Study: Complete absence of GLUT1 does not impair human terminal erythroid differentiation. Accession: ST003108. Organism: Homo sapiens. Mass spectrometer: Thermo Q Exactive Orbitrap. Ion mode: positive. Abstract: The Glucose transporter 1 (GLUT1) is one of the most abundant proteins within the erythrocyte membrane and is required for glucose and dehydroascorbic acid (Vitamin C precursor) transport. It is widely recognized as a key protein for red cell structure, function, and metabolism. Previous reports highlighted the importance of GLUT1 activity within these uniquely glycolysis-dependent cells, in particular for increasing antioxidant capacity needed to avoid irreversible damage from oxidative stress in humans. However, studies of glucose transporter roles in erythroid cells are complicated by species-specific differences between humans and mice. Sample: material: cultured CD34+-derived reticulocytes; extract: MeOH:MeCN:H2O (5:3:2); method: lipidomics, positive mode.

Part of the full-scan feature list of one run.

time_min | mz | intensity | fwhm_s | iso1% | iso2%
1.83 | 634.4073 | 7.7e4 | 16 | - | -
1.83 | 372.1012 | 5.2e4 | 9 | - | -
1.83 | 262.1499 | 1.9e4 | 7 | - | -
1.86 | 548.3714 | 1.4e5 | 5 | - | -
1.86 | 1165.7462 | 1.1e5 | 5 | 58 | -
1.86 | 394.3529 | 8.8e4 | 13 | - | -
1.86 | 664.3819 | 8.4e4 | 5 | - | -
1.86 | 704.4476 | 6.4e4 | 7 | - | -
1.86 | 408.2873 | 4.1e4 | 18 | - | -
1.86 | 648.4229 | 4.0e4 | 7 | - | -
1.86 | 399.3087 | 2.4e4 | 8 | - | -
1.86 | 237.2213 | 2.3e4 | 60 | - | -
1.86 | 267.1593 | 2.0e4 | 42 | - | -
1.88 | 562.8347 | 1.7e5 | 5 | - | -
1.88 | 410.3741 | 1.6e5 | 5 | - | -
1.88 | 731.4843 | 1.6e5 | 4 | 48 | -
1.88 | 1123.6590 | 1.5e5 | 5 | - | -
1.88 | 352.3210 | 1.2e5 | 5 | - | -
1.88 | 421.2712 | 1.2e5 | 5 | - | -
1.88 | 308.0911 | 9.6e4 | 5 | - | -
1.88 | 764.5428 | 6.5e4 | 5 | - | -
1.88 | 716.5517 | 5.3e4 | 5 | - | -
1.90 | 606.4126 | 1.3e5 | 5 | - | -
1.90 | 672.5254 | 7.2e4 | 7 | - | -
1.90 | 377.3264 | 5.2e4 | 9 | - | -
1.90 | 660.4237 | 3.9e4 | 12 | - | -
1.90 | 498.4380 | 3.9e4 | 5 | - | -
1.92 | 564.3662 | 1.4e5 | 6 | 36 | -
1.92 | 420.3320 | 1.2e5 | 10 | - | -
1.92 | 662.4388 | 9.8e4 | 9 | 37 | -
1.92 | 628.4993 | 9.3e4 | 8 | 36 | -
1.92 | 536.3712 | 6.7e4 | 9 | - | -
1.92 | 461.3593 | 4.7e4 | 9 | - | -
1.92 | 171.1379 | 4.3e4 | 22 | - | -
1.92 | 344.3160 | 3.1e4 | 7 | - | -
1.94 | 466.3297 | 1.5e5 | 4 | - | -
1.94 | 131.1180 | 1.5e5 | 156 | - | -
1.94 | 584.4729 | 1.2e5 | 8 | 35 | -
1.94 | 350.3266 | 2.5e4 | 8 | - | -
1.96 | 540.4469 | 1.6e5 | 9 | 31 | -
1.96 | 417.3361 | 1.3e5 | 8 | - | -
1.96 | 399.3257 | 1.2e5 | 6 | - | -
1.96 | 389.2680 | 2.7e4 | 7 | - | -
1.99 | 312.3621 | 1.2e5 | 6 | - | -
1.99 | 551.3871 | 1.0e5 | 8 | - | -
1.99 | 636.4586 | 8.3e4 | 8 | - | -
1.99 | 788.5094 | 7.0e4 | 5 | - | -
1.99 | 846.5484 | 6.8e4 | 14 | 45 | -
1.99 | 590.3828 | 5.8e4 | 6 | - | -
1.99 | 493.3631 | 4.1e4 | 14 | - | -
1.99 | 864.5575 | 4.0e4 | 12 | - | -
1.99 | 211.1329 | 3.2e4 | 69 | - | -
1.99 | 1116.2430 | 3.1e4 | 96 | - | -
1.99 | 170.0942 | 2.4e4 | 21 | - | -
2.01 | 506.3601 | 1.6e5 | 5 | - | -
2.01 | 631.3314 | 1.5e5 | 4 | - | -
2.01 | 794.5537 | 1.3e5 | 5 | - | -
2.01 | 439.3419 | 1.3e5 | 5 | - | -
2.01 | 497.3956 | 1.1e5 | 4 | - | -
2.01 | 634.4449 | 9.8e4 | 9 | - | -
2.01 | 241.2161 | 6.6e4 | 152 | - | -
2.01 | 353.3412 | 6.0e4 | 9 | - | -
2.01 | 804.5379 | 5.6e4 | 17 | 75 | -
2.01 | 168.1020 | 5.3e4 | 146 | - | -
2.01 | 277.2159 | 5.1e4 | 9 | - | -
2.01 | 278.1794 | 4.5e4 | 121 | - | -
2.01 | 195.1380 | 3.4e4 | 138 | - | -
2.01 | 143.0552 | 3.3e4 | 83 | - | -
2.01 | 221.1235 | 2.8e4 | 25 | - | -
2.01 | 251.1853 | 2.6e4 | 40 | - | -
2.01 | 445.2910 | 2.5e4 | 26 | - | -
2.03 | 848.5637 | 1.4e5 | 8 | 56 | -
2.03 | 408.3686 | 1.1e5 | 8 | - | -
2.03 | 501.3327 | 1.1e5 | 8 | 62 | -
2.03 | 714.4757 | 6.5e4 | 8 | - | -
2.03 | 876.5233 | 5.1e4 | 5 | - | -
2.03 | 878.5383 | 4.1e4 | 8 | - | -
2.03 | 822.5480 | 3.7e4 | 6 | - | -
2.03 | 1118.2422 | 3.5e4 | 98 | - | -
2.03 | 844.5317 | 3.4e4 | 5 | - | -
2.03 | 223.1693 | 3.2e4 | 85 | - | -
2.03 | 297.2789 | 3.0e4 | 22 | - | -
2.03 | 985.2351 | 3.0e4 | 96 | - | -
2.03 | 218.1066 | 2.8e4 | 77 | - | -
2.03 | 982.2776 | 2.6e4 | 30 | - | -
2.05 | 219.1741 | 1.2e5 | 5 | - | -
2.05 | 758.5314 | 6.8e4 | 5 | - | -
2.05 | 734.4963 | 6.6e4 | 10 | - | -
2.05 | 673.4537 | 6.4e4 | 6 | - | -
2.05 | 391.3413 | 6.4e4 | 6 | - | -
2.05 | 341.1748 | 6.3e4 | 9 | - | -
2.05 | 829.5418 | 3.6e4 | 16 | - | -
2.05 | 279.1482 | 3.4e4 | 61 | - | -
2.05 | 145.1336 | 2.8e4 | 113 | - | -
2.07 | 385.3789 | 1.0e5 | 7 | - | -
2.07 | 376.3186 | 9.6e4 | 7 | - | -
2.07 | 319.2997 | 6.5e4 | 7 | - | -
2.07 | 688.4543 | 5.3e4 | 8 | - | -
2.07 | 918.6061 | 3.8e4 | 18 | - | -
2.07 | 251.2005 | 3.7e4 | 138 | - | -
2.07 | 204.1137 | 3.2e4 | 103 | - | -
2.07 | 364.3419 | 2.9e4 | 5 | - | -
2.09 | 431.0684 | 1.4e5 | 7 | - | -
2.09 | 313.2736 | 1.2e5 | 12 | - | -
2.09 | 353.2665 | 8.5e4 | 5 | - | -
2.09 | 355.0698 | 5.5e4 | 17 | - | -
2.09 | 263.1596 | 3.5e4 | 65 | - | -
2.09 | 399.2280 | 2.7e4 | 8 | - | -
2.09 | 495.3466 | 2.4e4 | 5 | - | -
2.12 | 282.2792 | 1.1e5 | 5 | - | -
2.12 | 393.3474 | 8.7e4 | 5 | - | -
2.12 | 288.2534 | 2.6e4 | 21 | - | -
2.14 | 349.2376 | 5.9e4 | 7 | - | -
2.14 | 852.5920 | 4.0e4 | 14 | - | -
2.14 | 864.5950 | 2.7e4 | 9 | - | -
2.14 | 158.1176 | 2.0e4 | 12 | - | -
2.16 | 715.5381 | 1.3e5 | 5 | - | -
2.16 | 717.5537 | 1.2e5 | 5 | - | -
2.16 | 703.5379 | 1.1e5 | 5 | - | -
2.16 | 746.5325 | 8.2e4 | 7 | - | -
2.16 | 580.3974 | 7.8e4 | 7 | - | -
2.16 | 858.5150 | 5.6e4 | 9 | - | -
2.16 | 372.3473 | 4.3e4 | 7 | - | -
2.16 | 381.3150 | 3.6e4 | 8 | - | -
2.16 | 339.2895 | 3.2e4 | 25 | - | -
2.16 | 265.2527 | 2.6e4 | 10 | - | -
2.16 | 147.1573 | 2.2e4 | 12 | - | -
2.16 | 156.0787 | 2.0e4 | 8 | - | -
2.18 | 592.3976 | 1.5e5 | 11 | 36 | -
2.18 | 920.6219 | 6.4e4 | 9 | 53 | -
2.18 | 365.3204 | 5.3e4 | 5 | - | -
2.18 | 606.4130 | 3.8e4 | 8 | - | -
2.18 | 890.5740 | 3.6e4 | 20 | - | -
2.18 | 702.4693 | 3.3e4 | 17 | - | -
2.20 | 776.5427 | 1.1e5 | 12 | 45 | -
2.20 | 874.5810 | 1.1e5 | 22 | - | -
2.20 | 892.5904 | 9.5e4 | 11 | 59 | -
2.20 | 283.2631 | 8.1e4 | 79 | - | -
2.20 | 704.4861 | 6.7e4 | 8 | - | -
2.20 | 445.1201 | 5.2e4 | 25 | - | -
2.20 | 787.5311 | 4.5e4 | 5 | - | -
2.22 | 706.5015 | 1.2e5 | 5 | - | -
2.22 | 772.5154 | 1.2e5 | 7 | - | -
2.22 | 459.2683 | 5.9e4 | 13 | - | -
2.22 | 900.5952 | 5.3e4 | 16 | 56 | -
2.22 | 517.3163 | 5.0e4 | 10 | - | -
2.22 | 888.5596 | 3.7e4 | 13 | - | -
2.25 | 399.3259 | 1.5e5 | 9 | - | -
2.25 | 718.5017 | 1.1e5 | 7 | 40 | -
2.25 | 340.3939 | 9.2e4 | 5 | - | -
2.25 | 627.4617 | 8.5e4 | 4 | - | -
2.25 | 270.2792 | 7.5e4 | 4 | - | -
2.25 | 385.2343 | 6.7e4 | 7 | - | -
2.25 | 816.5376 | 6.4e4 | 7 | - | -
2.25 | 872.5640 | 6.1e4 | 17 | - | -
2.25 | 421.3059 | 5.1e4 | 5 | - | -
2.25 | 818.5533 | 4.9e4 | 27 | - | -
2.25 | 844.5686 | 4.3e4 | 17 | - | -
2.25 | 325.3103 | 2.6e4 | 12 | - | -
2.25 | 355.2876 | 2.6e4 | 9 | - | -
2.25 | 984.2327 | 2.4e4 | 13 | - | -
2.25 | 182.1904 | 2.2e4 | 14 | - | -
2.25 | 264.1723 | 1.9e4 | 13 | - | -
2.25 | 253.1801 | 1.9e4 | 8 | - | -
2.27 | 463.3780 | 1.6e5 | 7 | - | -
2.27 | 413.3413 | 1.2e5 | 8 | - | -
2.27 | 620.4286 | 1.2e5 | 5 | - | -
2.27 | 226.1802 | 1.1e5 | 5 | - | -
2.27 | 209.1537 | 1.1e5 | 5 | - | -
2.27 | 271.2268 | 1.0e5 | 7 | - | -
2.27 | 211.1693 | 7.3e4 | 9 | - | -
2.27 | 902.6114 | 6.1e4 | 13 | 49 | -
2.27 | 904.6263 | 6.1e4 | 14 | - | -
2.27 | 875.5842 | 5.0e4 | 23 | - | -
2.27 | 788.5074 | 4.0e4 | 13 | - | -
2.27 | 233.0544 | 2.5e4 | 12 | - | -
2.27 | 227.1641 | 2.4e4 | 10 | - | -
2.27 | 136.0618 | 2.3e4 | 13 | - | -
2.27 | 158.1541 | 1.9e4 | 5 | - | -
2.27 | 334.1861 | 1.7e4 | 8 | - | -
2.29 | 856.5697 | 1.3e5 | 22 | 49 | -
2.29 | 395.3887 | 7.2e4 | 7 | - | -
2.29 | 314.3417 | 6.2e4 | 7 | - | -
2.29 | 861.5340 | 4.4e4 | 12 | - | -
2.29 | 172.9757 | 2.4e4 | 11 | - | -
2.31 | 863.6193 | 8.5e4 | 9 | 58 | -
2.31 | 850.6169 | 3.7e4 | 5 | - | -
2.33 | 848.6095 | 1.2e5 | 7 | - | -
2.33 | 774.5269 | 7.3e4 | 13 | 49 | -
2.33 | 634.4441 | 6.3e4 | 9 | - | -
2.33 | 857.5166 | 4.0e4 | 7 | - | -
2.33 | 421.2548 | 4.0e4 | 30 | - | -
2.33 | 216.0278 | 3.9e4 | 87 | - | -
2.33 | 173.1285 | 3.3e4 | 117 | - | -
2.33 | 185.1173 | 2.3e4 | 21 | - | -
2.36 | 688.4546 | 1.6e5 | 4 | - | -
2.36 | 341.3049 | 1.2e5 | 12 | - | -
2.36 | 459.2854 | 1.2e5 | 5 | 31 | -
2.36 | 846.5897 | 1.1e5 | 5 | - | -
2.36 | 483.2717 | 8.7e4 | 18 | - | -
2.36 | 423.2138 | 7.1e4 | 7 | - | -
2.36 | 381.1671 | 6.3e4 | 7 | - | -
2.36 | 539.4781 | 5.3e4 | 7 | - | -
2.36 | 445.2329 | 4.3e4 | 54 | - | -
2.36 | 882.5842 | 4.1e4 | 18 | 67 | -
2.36 | 489.2248 | 3.7e4 | 6 | - | -
2.36 | 389.2279 | 3.6e4 | 48 | - | -
2.36 | 399.2282 | 3.5e4 | 7 | - | -
2.36 | 435.2704 | 3.2e4 | 24 | - | -
2.36 | 489.2809 | 3.1e4 | 21 | - | -
2.36 | 885.6027 | 3.1e4 | 13 | - | -
2.36 | 796.5111 | 3.0e4 | 9 | - | -
2.36 | 335.1254 | 2.8e4 | 22 | - | -
2.36 | 474.2684 | 2.8e4 | 5 | - | -
2.36 | 373.2333 | 2.6e4 | 21 | - | -
2.36 | 379.1304 | 2.5e4 | 5 | - | -
2.36 | 359.2176 | 2.2e4 | 9 | - | -
2.36 | 141.0910 | 2.1e4 | 10 | - | -
2.38 | 507.4160 | 1.5e5 | 5 | - | -
2.38 | 743.5698 | 8.1e4 | 5 | - | -
2.38 | 744.5166 | 4.7e4 | 14 | - | -
2.38 | 405.2598 | 2.6e4 | 18 | - | -
2.38 | 267.1593 | 2.2e4 | 10 | - | -
2.40 | 449.3616 | 1.4e5 | 6 | - | -
2.42 | 581.5248 | 4.3e4 | 10 | - | -
2.44 | 786.5264 | 1.7e5 | 5 | 54 | -
2.44 | 190.0497 | 1.7e5 | 4 | - | -
2.44 | 365.3202 | 1.6e5 | 5 | - | -
2.44 | 843.6563 | 1.6e5 | 5 | - | -
2.44 | 746.5319 | 1.3e5 | 6 | - | -
2.44 | 139.0388 | 1.2e5 | 5 | - | -
2.44 | 454.2924 | 1.2e5 | 5 | - | -
2.44 | 730.5365 | 8.0e4 | 13 | 54 | -
2.44 | 884.6001 | 6.6e4 | 17 | - | -
2.44 | 311.2945 | 6.2e4 | 39 | - | -
2.44 | 237.1849 | 4.1e4 | 92 | - | -
2.44 | 980.2778 | 3.6e4 | 121 | - | -
2.46 | 886.6157 | 1.3e5 | 9 | 49 | -
2.46 | 844.5348 | 1.1e5 | 6 | 43 | -
2.46 | 800.5422 | 9.0e4 | 21 | 51 | -
2.46 | 888.6299 | 7.0e4 | 12 | 52 | -
2.46 | 925.5461 | 6.4e4 | 5 | - | -
2.46 | 826.5569 | 5.2e4 | 16 | - | -
2.46 | 171.1015 | 4.4e4 | 67 | - | -
2.46 | 824.5407 | 4.3e4 | 8 | - | -
2.46 | 726.5421 | 4.3e4 | 5 | - | -
2.46 | 527.3186 | 4.1e4 | 31 | - | -
2.46 | 1118.2403 | 3.5e4 | 12 | - | -
2.46 | 487.3003 | 3.3e4 | 12 | - | -
2.46 | 139.0754 | 3.1e4 | 34 | - | -
2.46 | 430.2587 | 2.8e4 | 6 | - | -
2.48 | 399.3466 | 1.1e5 | 6 | - | -
2.48 | 798.5270 | 7.1e4 | 15 | 65 | -
2.48 | 828.5736 | 6.0e4 | 15 | 56 | -
2.48 | 241.1797 | 4.7e4 | 6 | - | -
2.48 | 213.1485 | 3.3e4 | 99 | - | -
2.48 | 732.5513 | 3.3e4 | 9 | - | -
2.51 | 782.5314 | 1.6e5 | 18 | 57 | -
2.51 | 625.5185 | 7.2e4 | 9 | - | -
2.51 | 989.6446 | 6.2e4 | 8 | - | -
2.51 | 179.1066 | 3.0e4 | 34 | - | -
2.51 | 150.1278 | 3.0e4 | 139 | - | -
2.51 | 283.1750 | 2.6e4 | 69 | - | -
2.53 | 784.5468 | 1.3e5 | 14 | 50 | -
2.53 | 874.6254 | 8.3e4 | 5 | - | -
2.53 | 405.2996 | 7.5e4 | 6 | - | -
2.53 | 495.4883 | 5.0e4 | 5 | - | -
2.55 | 754.5008 | 1.3e5 | 6 | - | -
2.55 | 823.5660 | 1.0e5 | 14 | - | -
2.55 | 948.6179 | 8.5e4 | 9 | 67 | -
2.55 | 748.5473 | 7.9e4 | 13 | - | -
2.55 | 868.6044 | 5.5e4 | 14 | - | -
2.55 | 866.5885 | 4.8e4 | 12 | - | -
2.57 | 770.5680 | 1.2e5 | 12 | 43 | -
2.57 | 590.4772 | 1.2e5 | 12 | - | -
2.57 | 810.5619 | 7.2e4 | 13 | 51 | -
2.57 | 828.5367 | 7.0e4 | 15 | - | -
2.57 | 468.3892 | 4.4e4 | 22 | - | -
2.57 | 808.5471 | 4.3e4 | 14 | - | -
2.57 | 870.6195 | 4.2e4 | 13 | 73 | -
2.57 | 225.1597 | 3.8e4 | 92 | - | -
2.57 | 184.1695 | 3.0e4 | 17 | - | -
2.59 | 780.5159 | 1.1e5 | 12 | 47 | -
2.59 | 780.5525 | 1.1e5 | 9 | - | -
2.59 | 251.1851 | 3.3e4 | 22 | - | -
2.59 | 182.1902 | 3.1e4 | 13 | - | -
2.61 | 566.1757 | 1.4e5 | 5 | - | -
2.61 | 259.1693 | 1.0e5 | 15 | - | -
2.61 | 441.2971 | 1.0e5 | 6 | - | -
2.61 | 820.5466 | 7.9e4 | 5 | - | -
2.61 | 506.4204 | 5.2e4 | 5 | - | -
2.61 | 676.4899 | 4.5e4 | 8 | - | -
2.61 | 806.5673 | 4.1e4 | 8 | - | -
2.61 | 167.1067 | 3.2e4 | 130 | - | -
2.63 | 337.2734 | 1.4e5 | 10 | - | -
2.63 | 746.5098 | 1.3e5 | 10 | 58 | -
2.63 | 463.3778 | 9.0e4 | 5 | - | -
2.63 | 726.5061 | 7.3e4 | 12 | - | -
2.63 | 623.5711 | 6.6e4 | 6 | - | -
2.63 | 361.2734 | 6.5e4 | 9 | - | -
2.63 | 275.1641 | 4.3e4 | 5 | - | -
2.63 | 385.2729 | 4.1e4 | 6 | - | -
2.66 | 699.5422 | 1.5e5 | 5 | - | -
2.66 | 339.2892 | 1.5e5 | 10 | 27 | -
2.66 | 723.5142 | 1.4e5 | 8 | - | -
2.66 | 808.5830 | 1.4e5 | 10 | 59 | -
2.66 | 445.3672 | 1.2e5 | 6 | - | -
2.66 | 724.5254 | 1.1e5 | 5 | - | -
2.66 | 859.5306 | 1.1e5 | 8 | - | -
2.66 | 732.5163 | 6.5e4 | 18 | - | -
2.66 | 812.5774 | 4.5e4 | 8 | - | -
2.66 | 489.2804 | 3.5e4 | 19 | - | -
2.68 | 962.7057 | 1.4e5 | 4 | - | -
2.68 | 827.6611 | 1.3e5 | 5 | - | -
2.68 | 760.5129 | 1.2e5 | 6 | 55 | -
2.68 | 575.5026 | 8.7e4 | 5 | - | -
2.68 | 850.5946 | 7.5e4 | 14 | 61 | -
2.68 | 363.2890 | 6.7e4 | 9 | - | -
2.68 | 417.2594 | 4.7e4 | 57 | - | -
2.68 | 829.5402 | 3.3e4 | 17 | - | -
2.68 | 181.1698 | 3.0e4 | 15 | - | -
2.70 | 534.4516 | 9.9e4 | 4 | - | -
2.70 | 702.5067 | 9.8e4 | 4 | - | -
2.70 | 387.2889 | 7.3e4 | 10 | - | -
2.70 | 261.1803 | 4.8e4 | 62 | - | -
2.70 | 853.6137 | 4.4e4 | 5 | - | -
2.70 | 170.1651 | 3.8e4 | 53 | - | -
2.70 | 211.1440 | 3.2e4 | 135 | - | -
2.70 | 477.2808 | 3.0e4 | 9 | - | -
2.70 | 171.1378 | 2.8e4 | 16 | - | -
2.70 | 401.2641 | 2.6e4 | 12 | - | -
2.72 | 790.5604 | 1.5e5 | 4 | - | -
2.72 | 806.5560 | 1.4e5 | 5 | - | -
2.72 | 890.5905 | 9.6e4 | 5 | - | -
2.72 | 389.3047 | 7.9e4 | 8 | - | -
2.72 | 256.1840 | 5.9e4 | 69 | - | -
2.72 | 788.6146 | 5.1e4 | 5 | - | -
2.72 | 429.2593 | 2.8e4 | 10 | - | -
2.74 | 787.5301 | 1.2e5 | 5 | - | -
2.74 | 824.5424 | 7.8e4 | 5 | - | -
2.74 | 209.2011 | 7.4e4 | 60 | - | -
2.76 | 469.3289 | 4.5e4 | 5 | - | -
2.79 | 707.4542 | 1.4e5 | 5 | - | -
2.79 | 858.5256 | 1.1e5 | 13 | - | -
2.79 | 884.6474 | 1.1e5 | 4 | - | -
2.79 | 771.6234 | 1.1e5 | 9 | 60 | -
2.79 | 692.5211 | 9.6e4 | 6 | - | -
2.79 | 651.5339 | 8.3e4 | 6 | - | -
2.79 | 769.6079 | 6.7e4 | 9 | 58 | -
2.79 | 686.4748 | 5.7e4 | 5 | - | -
2.79 | 433.2544 | 4.4e4 | 39 | - | -
2.79 | 377.2283 | 4.3e4 | 54 | - | -
2.79 | 491.2967 | 4.1e4 | 44 | - | -
2.79 | 463.3014 | 3.1e4 | 5 | - | -
2.81 | 341.3047 | 1.6e5 | 5 | - | -
2.81 | 854.5680 | 1.6e5 | 4 | - | -
2.81 | 425.3621 | 1.4e5 | 6 | - | -
2.81 | 483.4156 | 1.3e5 | 6 | - | -
2.81 | 665.6185 | 8.8e4 | 6 | - | -
2.81 | 399.2272 | 4.2e4 | 23 | - | -
2.81 | 373.2329 | 3.6e4 | 19 | - | -
2.83 | 653.5483 | 1.4e5 | 5 | - | -
2.83 | 461.3614 | 7.0e4 | 5 | - | -
2.83 | 415.2438 | 3.9e4 | 49 | - | -
2.85 | 916.6652 | 8.8e4 | 5 | - | -
2.85 | 813.6220 | 7.7e4 | 9 | - | -
2.85 | 489.1458 | 6.3e4 | 5 | - | -
2.85 | 751.5450 | 6.3e4 | 13 | - | -
2.85 | 630.5511 | 4.8e4 | 5 | - | -
2.87 | 760.4877 | 1.1e5 | 6 | - | -
2.87 | 1271.8274 | 1.0e5 | 6 | - | -
2.87 | 1266.8199 | 8.0e4 | 11 | - | -
2.87 | 753.6132 | 7.7e4 | 11 | 68 | -
2.87 | 245.1857 | 4.2e4 | 86 | - | -
2.89 | 269.2110 | 4.9e4 | 151 | - | -
2.91 | 159.0413 | 7.5e4 | 11 | - | -
2.91 | 917.6569 | 6.5e4 | 9 | - | -
2.93 | 829.6777 | 6.5e4 | 11 | - | -
2.95 | 848.6235 | 1.6e5 | 5 | - | -
2.95 | 196.1427 | 1.3e5 | 5 | - | -
2.95 | 1255.8294 | 1.2e5 | 6 | - | -
2.95 | 313.2733 | 1.2e5 | 8 | - | -
2.98 | 856.6465 | 1.5e5 | 5 | - | -
3.00 | 185.0764 | 1.2e5 | 14 | - | -
3.00 | 730.5717 | 1.1e5 | 5 | - | -
3.00 | 185.0569 | 9.2e4 | 10 | - | -
3.00 | 159.0327 | 8.4e4 | 41 | - | -
3.00 | 199.1693 | 3.8e4 | 116 | - | -
3.02 | 364.2604 | 1.2e5 | 6 | - | -
3.02 | 265.1680 | 5.6e4 | 23 | - | -
3.02 | 261.1805 | 4.7e4 | 19 | - | -
3.04 | 806.6033 | 1.7e5 | 8 | - | -
3.04 | 361.2731 | 1.4e5 | 11 | - | -
3.04 | 390.2759 | 1.3e5 | 5 | - | -
3.04 | 241.1223 | 5.5e4 | 21 | - | -
3.04 | 414.2697 | 5.0e4 | 47 | - | -
3.08 | 842.6010 | 1.7e5 | 5 | - | -
3.08 | 158.9724 | 9.8e4 | 46 | - | -
3.08 | 459.2849 | 9.1e4 | 6 | - | -
3.08 | 765.5614 | 8.5e4 | 6 | - | -
